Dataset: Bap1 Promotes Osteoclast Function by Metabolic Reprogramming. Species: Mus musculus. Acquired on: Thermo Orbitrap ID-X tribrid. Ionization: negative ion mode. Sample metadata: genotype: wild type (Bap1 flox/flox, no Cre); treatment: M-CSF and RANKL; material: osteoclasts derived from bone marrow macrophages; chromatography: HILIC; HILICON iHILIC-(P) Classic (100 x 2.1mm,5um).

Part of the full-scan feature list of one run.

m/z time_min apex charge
107.036 2.49 4.1e5 1
135.044 2.49 2.7e5 1
534.187 2.49 1.1e5 1
312.095 2.49 7.1e4 1
92.025 2.52 1.3e5 -
134.044 2.52 7.6e4 -
134.050 2.55 1.7e5 -
134.051 2.57 6.5e4 -
134.047 2.60 1.2e7 1
112.052 2.63 1.1e5 1
116.929 2.63 5.9e4 -
76.970 2.63 4.5e4 -
134.047 2.66 6.5e6 1
94.981 2.69 6.6e5 -
243.062 2.69 1.5e5 -
111.020 2.72 3.0e5 -
116.928 2.74 8.5e4 -
94.981 2.77 6.8e5 -
111.020 2.77 5.7e5 1
251.079 2.77 4.3e4 1
243.062 2.80 8.0e5 1
91.022 2.80 9.8e4 -
112.986 2.86 9.2e4 -
112.052 2.86 4.3e4 -
279.039 2.89 9.3e5 1
255.233 2.89 2.4e5 -
91.022 2.89 8.1e4 -
94.981 2.92 6.3e5 -
136.892 2.92 1.0e5 -
89.024 2.92 5.0e4 -
94.981 2.98 5.9e5 -
134.895 3.01 3.5e5 -
302.066 3.01 1.5e5 -
136.892 3.01 1.1e5 -
155.002 3.01 6.4e4 -
96.970 3.07 1.6e5 -
208.935 3.13 7.6e4 -
98.967 3.13 7.4e4 -
83.025 3.13 4.3e4 -
164.072 3.16 2.6e5 -
91.022 3.16 7.7e4 -
164.072 3.27 7.2e5 1
94.981 3.27 4.9e5 -
136.892 3.27 8.9e4 -
98.967 3.30 8.7e4 -
134.895 3.39 2.3e5 -
96.970 3.42 2.7e5 -
130.957 3.42 4.8e4 -
200.048 3.42 4.5e4 -
112.986 3.45 9.8e4 -
293.176 3.45 5.4e4 -
185.022 3.45 4.8e4 -
208.935 3.48 1.1e5 -
330.919 3.48 4.3e4 1
96.970 3.51 2.8e5 -
92.928 3.51 4.4e4 -
94.981 3.54 4.2e5 -
225.024 3.54 7.2e4 1
157.027 3.54 4.2e4 1
152.048 3.63 6.7e4 -
92.928 3.63 4.6e4 -
130.087 3.66 1.4e5 -
267.067 3.72 6.7e4 -
267.065 3.75 4.5e4 -
267.074 3.77 8.4e6 1
130.087 3.77 2.3e6 1
303.050 3.77 2.2e6 1
571.129 3.77 2.4e5 1
135.031 3.77 1.1e5 -
268.071 3.77 9.8e4 1
572.131 3.77 4.6e4 -
131.091 3.80 1.4e5 1
571.132 3.80 1.3e5 1
581.259 3.80 6.4e4 2
130.087 3.83 2.1e6 1
166.064 3.83 8.5e4 -
267.081 3.86 4.1e4 1
854.381 3.89 4.2e4 -
130.087 3.92 1.0e6 -
96.970 3.92 3.8e5 -
98.967 3.92 1.7e5 -
94.981 3.97 3.1e5 -
128.035 3.97 8.4e4 -
242.115 4.00 1.9e5 1
112.986 4.00 1.3e5 -
266.090 4.03 6.7e4 1
302.066 4.03 5.8e4 -
96.970 4.06 4.3e5 -
98.967 4.06 1.8e5 -
342.567 4.06 1.2e5 -
175.072 4.06 8.5e4 -
686.140 4.06 7.9e4 -
258.075 4.06 6.9e4 1
242.044 4.09 8.6e4 -
256.060 4.12 8.2e5 1
173.057 4.12 1.8e5 -
205.083 4.12 1.4e5 -
124.007 4.12 9.3e4 -
187.098 4.12 7.8e4 -
145.062 4.12 4.9e4 -
319.097 4.14 1.5e6 1
96.970 4.14 4.2e5 1
259.130 4.14 3.5e5 1
293.114 4.14 1.2e5 -
128.035 4.14 9.6e4 1
581.294 4.14 7.6e4 1
287.136 4.14 5.2e4 -
161.057 4.14 4.9e4 -
167.013 4.17 6.8e5 -
124.007 4.17 2.8e5 -
135.030 4.17 2.5e5 1
246.110 4.17 1.2e5 -
191.020 4.17 1.1e5 -
129.019 4.17 6.8e4 -
94.981 4.20 4.4e5 -
148.044 4.20 1.9e5 1
216.099 4.20 1.1e5 1
287.052 4.20 5.4e4 -
135.030 4.23 4.1e5 1
148.044 4.26 5.2e5 1
242.078 4.26 3.3e5 1
255.233 4.26 2.6e5 -
91.022 4.26 1.1e5 -
211.001 4.29 7.7e4 -
94.981 4.32 6.2e5 -
161.057 4.32 6.5e4 1
112.986 4.35 9.6e4 -
428.288 4.35 4.5e4 1
241.094 4.35 4.2e4 1
91.022 4.38 9.8e4 -
94.981 4.41 6.6e5 -
130.087 4.41 1.0e5 -
203.083 4.44 3.9e5 1
166.054 4.44 9.9e4 -
155.002 4.44 5.3e4 -
245.043 4.52 6.0e5 1
191.067 4.52 1.0e5 1
232.094 4.55 5.6e4 1
116.072 4.58 1.2e6 1
165.040 4.58 1.2e5 -
116.072 4.61 1.3e6 1
384.098 4.61 7.0e4 1
245.114 4.61 6.1e4 -
116.072 4.67 8.7e5 1
94.981 4.67 6.3e5 -
321.049 4.67 1.6e5 1
166.054 4.67 9.1e4 -
112.986 4.67 8.4e4 -
91.022 4.73 1.0e5 -
357.087 4.73 4.6e4 1
114.056 4.76 2.9e5 1
157.037 4.79 7.2e4 1
128.035 4.79 4.9e4 -
565.176 4.85 4.3e4 1
282.085 4.88 3.2e6 1
255.233 4.88 2.7e5 -
591.190 4.88 1.2e5 1
283.082 4.88 4.1e4 -
94.981 4.91 6.1e5 -
87.009 4.91 6.8e4 -
130.087 4.91 6.1e4 -
280.104 4.91 6.0e4 1
308.099 4.93 5.4e6 1
617.204 4.93 5.7e5 1
292.167 4.93 7.1e4 1
290.088 4.96 1.7e5 1
330.061 4.96 5.0e4 1
94.981 4.99 5.6e5 -
78.959 5.02 7.7e5 -
420.091 5.02 2.8e5 1
222.977 5.02 1.7e5 -
78.959 5.10 2.3e6 1
110.985 5.16 6.3e6 1
78.959 5.16 2.6e6 1
222.978 5.16 1.9e6 1
190.952 5.16 2.4e5 -
334.970 5.16 2.1e5 -
470.911 5.16 4.4e4 -
78.959 5.22 2.0e6 -
282.945 5.22 9.7e4 -
376.926 5.22 6.4e4 -
176.056 5.22 5.3e4 1
129.019 5.22 4.8e4 1
94.981 5.25 3.9e5 -
195.051 5.25 1.3e5 1
110.988 5.28 4.3e4 -
258.183 5.31 8.2e4 1
288.120 5.34 1.0e5 1
355.235 5.37 6.2e4 1
236.000 5.37 5.0e4 -
124.007 5.40 5.6e6 -
79.957 5.45 1.1e5 -
249.022 5.51 1.5e6 1
499.052 5.51 7.0e5 1
624.068 5.51 2.0e5 1
749.085 5.51 7.3e4 1
749.073 5.51 6.6e4 1
106.981 5.51 6.2e4 -
124.007 5.54 1.3e7 1
624.062 5.54 1.5e5 1
125.007 5.54 1.0e5 -
118.051 5.57 2.8e5 1
124.010 5.57 1.6e5 -
79.957 5.57 1.1e5 -
124.011 5.57 4.5e4 -
125.004 5.57 4.4e4 1
471.071 5.65 8.4e5 1
596.087 5.65 6.4e4 -
346.055 5.68 4.7e6 1
347.053 5.68 6.0e4 -
693.113 5.68 5.4e4 1
693.121 5.71 6.7e4 1
179.056 5.71 6.4e4 1
89.024 5.71 5.0e4 -
255.233 5.74 2.2e5 1
283.264 5.74 7.1e4 1
147.030 5.74 6.1e4 -
244.167 5.74 5.1e4 1
166.054 5.74 5.0e4 -
146.046 5.77 4.9e5 -
324.094 5.77 2.2e5 1
91.022 5.77 1.0e5 -
152.534 5.83 6.7e4 -
306.077 5.86 1.5e6 1
146.046 5.88 5.2e6 1
88.040 5.88 1.7e6 1
128.035 5.88 3.2e5 1
102.056 5.88 2.2e5 1
130.062 5.91 2.1e6 1
88.041 5.91 1.9e6 1
171.006 5.91 4.4e5 1
197.022 5.91 1.8e5 1
154.062 5.91 1.5e5 1
152.996 5.91 4.4e4 -
112.052 5.91 4.3e4 1
146.046 5.94 3.2e6 -
130.062 5.94 2.1e6 1
387.165 5.94 5.3e5 1
403.149 5.94 2.7e5 1
108.013 5.94 2.2e5 1
242.080 5.94 1.1e5 1
110.985 5.94 1.1e5 -
134.047 5.94 5.5e4 -
78.959 5.94 4.9e4 -
381.111 5.94 4.7e4 -
261.132 5.94 4.5e4 -
318.096 5.97 5.4e5 1
256.096 5.97 3.3e5 1
124.007 5.97 1.9e5 -
128.035 5.97 1.3e5 -
365.115 5.97 5.7e4 1
174.041 6.00 2.1e5 1
88.041 6.03 7.2e5 1
174.041 6.06 6.5e5 1
117.019 6.06 2.3e5 1
145.062 6.09 5.7e5 1
132.030 6.12 2.3e6 1
133.034 6.12 1.0e5 1
145.062 6.14 1.3e6 1
662.102 6.14 5.8e5 1
131.046 6.14 1.6e5 1
112.040 6.14 1.3e5 1
190.018 6.14 9.5e4 1
663.102 6.14 7.4e4 1
280.050 6.14 7.1e4 1
128.035 6.14 6.7e4 -
540.057 6.14 4.2e4 1
94.981 6.17 4.4e5 -
341.109 6.20 3.8e5 1
127.051 6.20 7.5e4 1
132.030 6.23 1.0e6 -
171.006 6.23 9.2e4 1
539.284 6.23 7.2e4 1
244.059 6.26 5.6e4 -
88.040 6.29 1.7e5 -
74.025 6.32 1.8e5 1
124.007 6.32 6.6e4 -
323.028 6.35 1.9e6 1
147.030 6.35 2.5e5 1
104.035 6.35 1.7e5 1
244.059 6.35 1.3e5 1
91.022 6.35 1.0e5 -
145.014 6.35 5.3e4 1
163.025 6.35 4.8e4 -
94.981 6.38 4.0e5 -
112.986 6.38 4.7e4 -
74.025 6.41 1.5e5 -
145.014 6.41 1.4e5 1
214.048 6.44 6.6e5 1
94.981 6.44 4.1e5 -
88.040 6.47 5.2e4 -
214.049 6.50 1.7e6 1
229.012 6.50 1.1e5 1
96.970 6.53 5.5e5 -
78.959 6.59 6.5e5 -
194.947 6.62 1.7e6 1
158.925 6.62 1.3e5 -
96.970 6.65 4.4e6 1
292.924 6.65 9.1e5 1
78.959 6.65 6.8e5 -
390.901 6.65 7.2e4 -
96.970 6.71 4.2e6 1
78.959 6.74 5.9e5 -
606.075 6.77 1.9e5 1
140.012 6.80 8.6e4 -
133.014 6.83 1.5e6 1
179.056 6.87 9.0e4 1
96.970 6.90 6.8e5 -
140.012 6.90 5.0e5 1
115.004 6.90 8.3e4 1
613.140 6.93 3.3e5 1
322.044 6.96 3.8e5 1
94.981 6.99 2.7e5 -
216.135 6.99 9.6e4 1
96.970 7.05 5.2e5 -
426.022 7.05 7.0e4 1
94.981 7.18 3.1e5 -
255.233 7.18 1.8e5 -
232.130 7.18 6.2e4 1
445.053 7.24 8.2e4 1
96.970 7.36 1.2e5 -
565.047 7.40 5.8e5 1
134.047 7.40 6.3e4 1
255.233 7.43 1.8e5 -
173.009 7.43 5.6e4 1
362.050 7.46 4.3e5 1
94.981 7.46 2.8e5 -
274.141 7.46 1.0e5 1
173.009 7.49 1.2e5 1
202.120 7.49 4.3e4 1
91.022 7.52 1.1e5 -
425.081 7.65 4.5e4 1
88.988 7.68 4.6e5 1
209.030 7.68 5.1e4 1
88.988 7.71 4.9e5 1
88.988 7.77 4.2e5 -
96.960 7.77 1.7e5 -
96.960 7.90 9.8e5 -
194.927 7.90 8.6e4 -
98.956 7.90 4.7e4 -
96.960 7.96 7.6e5 -
742.068 7.96 4.3e4 1
94.981 8.00 2.6e5 -
91.022 8.00 1.2e5 -
174.956 8.06 4.1e4 -
611.144 8.12 2.9e6 1
305.069 8.12 9.3e5 2
94.981 8.12 2.6e5 -
91.022 8.12 1.2e5 1
67.905 8.12 6.2e4 -
67.906 8.12 5.9e4 -
633.126 8.12 5.2e4 1
174.957 8.15 3.2e5 -
255.233 8.15 2.3e5 1
283.264 8.15 7.4e4 1
306.067 8.15 6.9e4 2
191.020 8.27 1.3e6 1
156.946 8.27 3.6e5 -
111.009 8.30 9.4e4 1
191.020 8.34 2.1e6 1
94.981 8.34 1.8e5 -
111.009 8.34 1.0e5 1
91.022 8.34 9.6e4 -
156.946 8.40 4.3e5 -
174.957 8.43 6.6e5 1
156.946 8.52 4.9e5 -
350.920 8.71 4.6e4 -
94.981 8.74 2.1e5 -
174.957 8.78 6.8e5 -
234.924 8.78 4.8e4 -
94.981 8.81 2.2e5 -
96.970 8.93 4.6e4 -
196.939 8.97 4.8e4 -
579.026 9.00 1.7e5 1
94.981 9.06 2.1e5 -
91.022 9.28 1.3e5 -
94.981 9.32 2.1e5 -
94.981 9.48 2.2e5 -
91.022 9.48 1.3e5 -
94.981 9.92 2.1e5 -
255.233 9.92 1.6e5 -
91.022 9.92 1.3e5 -
156.946 9.96 3.3e5 -
94.981 10.05 2.1e5 -
91.022 10.05 1.3e5 -
174.957 10.15 4.3e5 -
238.892 10.28 6.9e5 1
118.942 10.31 9.7e4 1
174.957 10.40 4.2e5 -
94.981 10.40 2.0e5 -
94.981 10.60 2.1e5 -
91.022 10.60 1.4e5 1
174.957 10.63 4.3e5 -
156.946 10.63 3.1e5 -
173.104 10.72 1.9e5 1
131.083 10.72 6.8e4 1
156.946 11.01 2.7e5 -
255.233 11.01 1.5e5 -
112.986 11.01 4.2e4 -
91.022 11.08 1.3e5 -
